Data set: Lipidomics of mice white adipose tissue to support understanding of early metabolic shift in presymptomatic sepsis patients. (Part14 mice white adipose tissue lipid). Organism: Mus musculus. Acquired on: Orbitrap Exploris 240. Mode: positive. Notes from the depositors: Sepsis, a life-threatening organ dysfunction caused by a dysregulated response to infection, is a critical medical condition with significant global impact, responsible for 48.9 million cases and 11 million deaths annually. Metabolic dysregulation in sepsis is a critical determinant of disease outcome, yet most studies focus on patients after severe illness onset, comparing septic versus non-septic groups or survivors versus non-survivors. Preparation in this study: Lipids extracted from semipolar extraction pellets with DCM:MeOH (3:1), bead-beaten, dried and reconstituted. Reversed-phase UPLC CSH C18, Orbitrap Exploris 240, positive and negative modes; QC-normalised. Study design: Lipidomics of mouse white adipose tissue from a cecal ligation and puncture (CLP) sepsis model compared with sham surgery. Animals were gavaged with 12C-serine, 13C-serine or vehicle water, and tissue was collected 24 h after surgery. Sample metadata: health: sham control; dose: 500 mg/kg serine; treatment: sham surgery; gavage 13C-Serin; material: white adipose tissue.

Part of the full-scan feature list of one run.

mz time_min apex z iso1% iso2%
580.495 9.38 3.6e6 - - -
203.081 9.38 2.8e6 - - -
799.601 9.38 1.2e6 - - -
920.563 9.38 1.1e6 - - -
771.577 9.39 5.6e6 - - -
1224.330 9.39 2.3e6 - - -
817.070 9.39 1.7e6 - - -
1153.365 9.39 1.7e6 - - -
1186.854 9.39 1.5e6 - - -
1194.345 9.39 1.4e6 - - -
1460.105 9.40 3.7e6 1 102 48
1201.826 9.40 1.4e6 2 109 -
743.544 9.40 1.3e6 - - -
1486.118 9.40 1.3e6 - - -
573.489 9.40 1.1e6 - - -
227.450 9.41 1.4e6 - - -
779.559 9.42 6.5e6 2 87 -
798.599 9.42 2.2e6 1 67 -
1167.835 9.42 2.1e6 - - -
919.558 9.43 2.9e6 - - -
813.550 9.43 1.4e6 - - -
203.086 9.44 5.1e6 - - -
1159.349 9.44 4.4e6 2 125 -
742.540 9.44 2.3e6 - - -
667.571 9.44 1.8e6 - - -
1168.336 9.44 1.5e6 - - -
400.272 9.44 1.5e6 - - -
725.528 9.44 1.1e6 - - -
1152.869 9.45 3.2e6 - - -
817.573 9.45 2.0e6 - - -
833.672 9.45 1.8e6 - - -
1197.363 9.45 1.3e6 - - -
772.074 9.46 5.9e6 - - -
1151.366 9.46 4.4e6 - - -
1162.860 9.48 2.6e6 2 109 -
399.770 9.48 1.8e6 - - -
1225.328 9.48 1.3e6 - - -
207.174 9.48 8.2e5 - - -
844.536 9.49 3.2e6 1 54 -
666.565 9.49 2.8e6 - - -
